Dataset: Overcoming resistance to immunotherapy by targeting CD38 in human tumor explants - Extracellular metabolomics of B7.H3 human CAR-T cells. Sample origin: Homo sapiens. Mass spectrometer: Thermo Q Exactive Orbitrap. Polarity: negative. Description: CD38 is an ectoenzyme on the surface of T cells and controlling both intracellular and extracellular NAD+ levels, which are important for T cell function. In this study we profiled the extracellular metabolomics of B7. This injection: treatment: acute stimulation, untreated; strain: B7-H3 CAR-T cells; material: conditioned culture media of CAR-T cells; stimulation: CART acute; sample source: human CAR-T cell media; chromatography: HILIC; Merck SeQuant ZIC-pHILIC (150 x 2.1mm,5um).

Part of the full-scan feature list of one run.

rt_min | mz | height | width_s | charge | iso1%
16.23 | 411.089 | 2.5e5 | 155 | - | -
16.31 | 328.925 | 5.2e5 | 173 | - | -
16.33 | 172.970 | 4.0e5 | 177 | - | -
16.33 | 314.886 | 2.5e5 | 155 | 1 | 16
16.41 | 130.087 | 8.1e5 | 23 | - | -
16.49 | 113.024 | 5.8e5 | 27 | - | -
16.51 | 270.007 | 5.0e5 | 18 | 1 | 15
16.59 | 130.087 | 6.8e5 | 10 | - | -
16.61 | 100.985 | 1.0e6 | 153 | - | -
16.63 | 250.947 | 3.9e5 | 177 | - | -
16.63 | 320.895 | 3.4e5 | 170 | 1 | 21
16.68 | 96.969 | 8.3e5 | 7 | - | -
16.70 | 130.087 | 7.4e5 | 7 | - | -
16.80 | 95.980 | 6.7e5 | 6 | - | -
16.80 | 94.993 | 6.0e5 | 35 | - | -
16.92 | 128.035 | 1.7e6 | 77 | - | -
16.92 | 96.969 | 7.9e5 | 27 | - | -
16.92 | 95.980 | 7.5e5 | 7 | - | -
16.94 | 313.930 | 2.8e5 | 38 | - | -
16.98 | 96.977 | 5.0e5 | 45 | - | -
17.00 | 100.985 | 1.3e6 | 29 | - | -
17.00 | 91.022 | 5.0e5 | 177 | - | -
17.00 | 154.959 | 2.6e5 | 171 | - | -
17.04 | 95.980 | 6.8e5 | 6 | - | -
17.06 | 94.993 | 6.0e5 | 5 | - | -
17.12 | 117.928 | 3.0e5 | 14 | - | -
17.12 | 254.919 | 2.2e5 | 114 | - | -
17.26 | 95.980 | 8.1e5 | 115 | - | -
17.26 | 94.993 | 6.0e5 | 12 | - | -
17.38 | 416.841 | 3.0e5 | 14 | - | -
17.38 | 94.982 | 2.6e5 | 8 | - | -
17.40 | 80.012 | 1.8e6 | 5 | - | -
17.46 | 204.913 | 2.5e5 | 100 | - | -
17.48 | 244.905 | 4.2e5 | 63 | - | -
17.48 | 100.989 | 2.3e5 | 5 | - | -
17.50 | 200.957 | 3.9e5 | 12 | - | -
17.50 | 240.949 | 2.5e5 | 6 | - | -
17.52 | 838.395 | 4.4e5 | 5 | - | -
17.52 | 909.369 | 2.6e5 | 7 | - | -
17.52 | 719.430 | 2.3e5 | 5 | - | -
17.53 | 130.087 | 8.1e5 | 47 | - | -
17.53 | 150.962 | 2.9e5 | 6 | - | -
17.53 | 310.877 | 2.9e5 | 33 | - | -
17.55 | 180.926 | 7.6e5 | 37 | - | -
17.55 | 350.870 | 2.9e5 | 19 | - | -
17.57 | 124.001 | 2.4e6 | 9 | - | -
17.57 | 80.965 | 4.7e5 | 7 | - | -
17.59 | 386.880 | 4.8e5 | 8 | - | -
17.61 | 254.928 | 5.9e5 | 30 | - | -
17.61 | 82.973 | 3.3e5 | 8 | - | -
17.63 | 162.952 | 2.0e6 | 14 | - | -
17.63 | 349.389 | 9.3e5 | 6 | - | -
17.63 | 402.883 | 8.2e5 | 29 | - | -
17.63 | 246.897 | 7.6e5 | 21 | - | -
17.63 | 266.928 | 5.0e5 | 16 | - | -
17.63 | 91.740 | 3.1e5 | 11 | - | -
17.65 | 754.419 | 1.9e6 | 6 | 3 | 73
17.65 | 931.192 | 1.5e6 | 18 | - | -
17.65 | 909.370 | 9.0e5 | 13 | 3 | 135
17.65 | 286.890 | 8.2e5 | 27 | - | -
17.65 | 82.975 | 7.9e5 | 11 | - | -
17.65 | 384.875 | 7.6e5 | 30 | - | -
17.65 | 352.862 | 6.2e5 | 23 | - | -
17.65 | 100.219 | 5.1e5 | 27 | - | -
17.65 | 185.975 | 4.5e5 | 10 | - | -
17.67 | 228.942 | 2.0e6 | 23 | - | -
17.67 | 228.922 | 1.7e6 | 9 | - | -
17.67 | 171.960 | 1.4e6 | 21 | - | -
17.67 | 376.906 | 1.3e6 | 10 | - | -
17.67 | 661.448 | 1.2e6 | 14 | - | -
17.67 | 919.700 | 1.1e6 | 24 | - | -
17.67 | 237.932 | 9.5e5 | 23 | - | -
17.67 | 896.039 | 9.5e5 | 17 | - | -
17.67 | 667.282 | 9.2e5 | 17 | - | -
17.67 | 774.751 | 8.9e5 | 11 | - | -
17.67 | 124.040 | 8.2e5 | 185 | - | -
17.67 | 82.087 | 7.3e5 | 24 | - | -
17.67 | 489.087 | 5.1e5 | 16 | - | -
17.67 | 408.883 | 4.9e5 | 15 | - | -
17.67 | 614.301 | 4.8e5 | 13 | - | -
17.67 | 163.994 | 3.6e5 | 16 | - | -
17.69 | 601.804 | 2.2e6 | 17 | - | -
17.69 | 580.312 | 2.1e6 | 23 | - | -
17.69 | 134.973 | 2.1e6 | 33 | - | -
17.69 | 454.350 | 1.7e6 | 24 | 2 | 60
17.69 | 378.885 | 1.6e6 | 30 | - | -
17.69 | 643.796 | 1.2e6 | 5 | - | -
17.69 | 310.934 | 1.1e6 | 24 | - | -
17.69 | 720.266 | 1.1e6 | 6 | 2 | 68
17.69 | 356.903 | 9.6e5 | 31 | - | -
17.69 | 527.329 | 9.2e5 | 23 | - | -
17.69 | 880.715 | 9.1e5 | 13 | - | -
17.69 | 101.989 | 8.5e5 | 33 | - | -
17.69 | 830.737 | 7.3e5 | 7 | - | -
17.69 | 823.410 | 6.7e5 | 13 | - | -
17.69 | 944.692 | 5.9e5 | 9 | - | -
17.69 | 82.085 | 5.5e5 | 25 | - | -
17.69 | 85.751 | 5.2e5 | 21 | - | -
17.69 | 458.825 | 3.9e5 | 18 | - | -
17.69 | 230.947 | 3.5e5 | 13 | - | -
